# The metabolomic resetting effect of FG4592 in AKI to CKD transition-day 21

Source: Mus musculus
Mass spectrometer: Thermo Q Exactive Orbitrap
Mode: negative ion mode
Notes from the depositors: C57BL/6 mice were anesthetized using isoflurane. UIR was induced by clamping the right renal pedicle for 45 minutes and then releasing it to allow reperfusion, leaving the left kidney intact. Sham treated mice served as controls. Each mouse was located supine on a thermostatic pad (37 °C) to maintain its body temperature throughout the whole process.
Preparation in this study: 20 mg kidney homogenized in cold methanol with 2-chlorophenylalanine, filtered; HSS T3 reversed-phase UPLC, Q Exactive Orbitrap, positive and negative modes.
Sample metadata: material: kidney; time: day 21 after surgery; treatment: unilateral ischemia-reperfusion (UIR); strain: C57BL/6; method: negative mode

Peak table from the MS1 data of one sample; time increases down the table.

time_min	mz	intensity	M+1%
11.40	733.228	3.0e4	-
11.41	541.164	1.5e5	30
11.41	165.018	8.8e4	-
11.41	195.810	8.6e4	-
11.41	613.204	7.4e4	-
11.41	528.213	5.0e4	-
11.41	691.180	4.9e4	-
11.41	139.050	4.3e4	-
11.41	150.000	4.0e4	-
11.41	83.023	3.5e4	-
11.41	196.061	3.1e4	-
11.41	150.041	3.0e4	-
11.42	124.039	4.1e5	-
11.42	116.034	2.9e5	-
11.42	127.014	1.5e5	-
11.42	125.899	6.2e4	-
11.42	238.913	4.3e4	-
11.42	180.029	3.5e4	-
11.42	526.352	3.2e4	-
11.42	628.258	1.4e5	55
11.42	200.092	4.2e4	-
11.42	96.958	4.1e4	-
11.42	357.265	3.1e4	-
11.42	94.028	2.7e4	-
11.43	523.154	7.8e4	-
11.43	320.079	7.2e4	-
11.43	88.002	4.9e4	-
11.43	127.896	3.4e4	-
11.43	213.025	2.9e4	-
11.45	244.137	3.5e5	15
11.45	137.023	3.3e5	-
11.45	130.050	2.9e5	-
11.45	335.027	1.0e5	-
11.45	409.067	8.7e4	-
11.45	362.201	5.9e4	-
11.45	113.925	4.6e4	-
11.45	164.838	4.1e4	-
11.45	177.030	3.4e4	-
11.45	127.002	3.2e4	-
11.45	99.044	2.9e4	-
11.45	325.202	2.6e4	-
11.46	134.046	6.7e5	-
11.46	158.081	5.1e5	-
11.46	272.884	4.2e5	-
11.46	301.159	1.3e5	-
11.46	323.223	1.2e5	-
11.46	447.136	1.1e5	-
11.46	154.050	7.9e4	-
11.46	196.894	3.8e4	-
11.46	257.176	3.6e4	-
11.48	364.217	6.1e5	20
11.48	422.259	1.6e5	-
11.48	376.216	1.6e5	-
11.48	126.029	1.4e5	-
11.48	405.090	1.1e5	-
11.48	448.274	8.2e4	-
11.48	194.901	6.0e4	-
11.48	199.804	5.6e4	-
11.48	351.103	4.5e4	-
11.48	183.102	3.0e4	-
11.48	397.227	5.9e5	20
11.48	424.238	2.4e5	26
11.48	621.250	2.1e5	80
11.48	162.019	1.4e5	-
11.48	195.810	1.3e5	-
11.48	379.216	6.8e4	-
11.48	173.045	6.7e4	-
11.48	384.175	5.8e4	-
11.48	186.076	4.1e4	-
11.48	119.024	3.7e4	-
11.48	125.042	3.4e4	-
11.48	146.081	3.1e4	-
11.48	275.097	3.1e4	-
11.51	216.853	5.6e5	-
11.51	434.258	2.9e5	24
11.51	217.853	1.4e5	-
11.51	197.807	1.3e5	-
11.51	294.831	1.2e5	29
11.51	282.098	6.9e4	-
11.51	359.084	6.6e4	-
11.51	91.804	6.4e4	-
11.51	239.067	3.8e4	-
11.51	705.298	3.5e4	-
11.51	166.025	3.4e4	-
11.51	241.119	3.2e4	-
11.51	401.131	3.2e4	-
11.52	416.229	1.6e5	18
11.52	153.867	1.4e5	-
11.52	147.065	1.1e5	-
11.52	352.980	1.1e5	-
11.52	389.210	8.6e4	-
11.52	238.913	5.8e4	-
11.52	379.249	4.3e4	-
11.52	152.070	3.6e4	-
11.52	161.081	3.2e4	-
11.55	269.046	6.0e5	-
11.55	165.055	1.7e5	-
11.55	385.224	1.6e5	-
11.55	435.204	9.9e4	-
11.55	581.326	8.1e4	-
